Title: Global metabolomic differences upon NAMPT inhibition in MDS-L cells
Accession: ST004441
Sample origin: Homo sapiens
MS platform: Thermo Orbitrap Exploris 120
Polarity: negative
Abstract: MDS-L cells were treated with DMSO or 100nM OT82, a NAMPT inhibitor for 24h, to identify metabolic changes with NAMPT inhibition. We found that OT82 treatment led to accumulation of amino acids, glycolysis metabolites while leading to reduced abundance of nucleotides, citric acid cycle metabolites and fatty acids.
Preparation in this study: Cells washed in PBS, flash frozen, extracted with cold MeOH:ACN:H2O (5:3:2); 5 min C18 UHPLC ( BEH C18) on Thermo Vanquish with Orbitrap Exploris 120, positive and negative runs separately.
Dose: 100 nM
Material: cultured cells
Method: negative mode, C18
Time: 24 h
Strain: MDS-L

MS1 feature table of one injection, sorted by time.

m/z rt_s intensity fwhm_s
132.929 229 2.8e5 3
160.893 229 1.7e5 6
156.895 229 1.4e5 6
339.200 229 4.7e4 2
202.903 229 3.6e4 3
238.901 229 3.0e4 9
171.139 230 3.2e5 2
162.893 230 2.5e5 6
159.894 230 1.7e5 5
255.197 230 1.4e5 1
234.872 230 1.0e5 6
236.870 230 6.1e4 7
204.904 230 4.7e4 3
452.338 230 3.4e4 4
571.349 230 3.2e4 1
931.768 230 3.1e4 3
198.905 230 2.6e4 2
240.871 230 1.7e5 7
238.870 230 1.3e5 6
340.796 230 1.1e5 17
338.795 230 8.4e4 16
242.873 230 7.4e4 4
336.796 230 4.3e4 9
342.798 230 4.2e4 10
585.364 230 3.9e4 1
156.001 230 2.9e4 10
271.228 230 1.4e5 2
237.871 230 1.1e5 8
239.871 230 7.1e4 8
339.796 230 4.9e4 11
369.301 230 4.6e4 1
227.015 230 2.7e4 8
337.796 231 6.8e4 18
334.798 231 5.5e4 18
383.317 231 4.8e4 1
269.212 231 1.7e5 2
185.155 231 8.8e4 2
364.961 231 5.5e4 8
426.022 231 2.7e4 19
178.973 231 1.9e5 8
